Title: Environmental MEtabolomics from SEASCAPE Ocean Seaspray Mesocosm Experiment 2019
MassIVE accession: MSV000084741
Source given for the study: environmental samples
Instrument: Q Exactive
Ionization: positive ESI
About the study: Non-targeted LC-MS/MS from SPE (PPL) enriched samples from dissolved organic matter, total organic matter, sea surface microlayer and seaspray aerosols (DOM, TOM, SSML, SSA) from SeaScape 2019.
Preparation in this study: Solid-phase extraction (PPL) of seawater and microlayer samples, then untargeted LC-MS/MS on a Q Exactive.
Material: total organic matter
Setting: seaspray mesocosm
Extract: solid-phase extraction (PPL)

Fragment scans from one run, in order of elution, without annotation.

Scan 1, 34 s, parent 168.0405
109.0396=56
124.0492=48
124.0867=81
126.0543=110
137.0337=157
140.0703=47
144.8436=49
144.9569=109
162.9678=130
168.0396=999

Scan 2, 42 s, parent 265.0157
122.0713=462
144.0478=128
190.9888=54
200.9725=46
218.9838=999
236.9935=13
241.9998=42

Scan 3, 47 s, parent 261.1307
261.1310=999
261.1624=40
261.2001=27

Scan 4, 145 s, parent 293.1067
136.0763=9
206.1183=11
222.0693=88
231.1152=8
233.0947=10
235.0541=10
247.1105=17
247.1460=13
248.0926=11
248.1297=15
252.0790=39
261.0802=45
261.1248=14
262.0881=218
263.0959=488
275.1040=46
275.1390=51
293.1066=999

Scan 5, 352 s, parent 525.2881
524.2714=46
525.1913=56
525.2264=103
525.3046=999
525.3860=31

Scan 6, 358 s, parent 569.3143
140.1069=999

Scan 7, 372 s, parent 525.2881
524.2866=46
525.1901=56
525.2271=125
525.3060=999
525.3862=35

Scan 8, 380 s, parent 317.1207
183.1165=10
197.0962=10
201.0913=10
211.1115=14
215.1073=12
225.1275=12
227.1434=10
229.1231=14
229.1828=10
243.1022=11
257.1183=18
271.1065=13
271.1350=18
289.1212=12
299.1040=22
299.1364=14
299.1730=10
317.1223=999

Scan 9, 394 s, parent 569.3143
564.8970=999

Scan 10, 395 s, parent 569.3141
568.3147=46
569.2028=52
569.2452=119
569.3335=999
569.4257=33

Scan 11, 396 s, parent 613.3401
555.3145=999

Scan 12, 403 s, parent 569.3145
483.2805=999

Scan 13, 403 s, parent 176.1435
120.0808=999
176.1436=392

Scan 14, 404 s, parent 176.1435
120.0806=999
176.1433=386

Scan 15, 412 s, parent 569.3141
569.2025=52
569.2441=109
569.3323=999

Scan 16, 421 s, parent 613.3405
186.2206=999

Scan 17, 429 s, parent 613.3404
612.3434=62
613.2173=49
613.2650=142
613.3655=999
613.4644=37

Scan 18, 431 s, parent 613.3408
612.3441=21
613.2170=58
613.2648=144
613.3654=999
613.4647=42

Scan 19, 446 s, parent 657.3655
656.3725=38
657.2277=51
657.2855=198
657.3979=999
657.5034=50

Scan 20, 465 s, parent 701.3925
701.2411=57
701.3026=190
701.4271=999
701.5445=50

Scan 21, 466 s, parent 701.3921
127.1146=999

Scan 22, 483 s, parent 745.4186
745.2539=72
745.3245=216
745.4577=999
745.5859=54

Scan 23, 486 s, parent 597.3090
539.3198=999

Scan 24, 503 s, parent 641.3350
583.3411=999

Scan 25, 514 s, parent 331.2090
229.1821=5
331.2094=999

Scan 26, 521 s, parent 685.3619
685.2750=168
685.3932=999

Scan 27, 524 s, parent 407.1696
159.0809=109
199.1123=109
201.0913=138
241.1229=141
245.1186=119
255.1391=133
269.1185=152
283.1340=173
287.1303=120
301.1471=126
311.1287=113
329.1425=131
361.1705=142
370.2423=171
371.2476=162
389.1661=141
389.2099=109
407.1728=999

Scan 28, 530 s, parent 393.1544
123.0800=109
213.0902=131
239.1428=119
241.1213=151
255.1023=113
269.1187=105
273.1117=125
283.1336=122
287.1299=117
297.1496=116
315.1239=158
329.1429=124
333.1394=146
347.1573=109
361.1381=121
375.1418=176
375.2623=260
393.1506=999

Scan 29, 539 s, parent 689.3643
135.0680=15
176.1072=999
177.1149=144
206.1179=223
216.1032=16
234.1125=83
293.1515=19
588.3626=12
601.2292=30
601.2750=63
601.3716=491
602.3738=50

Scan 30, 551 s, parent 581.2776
581.1639=47
581.2073=120
581.2981=999
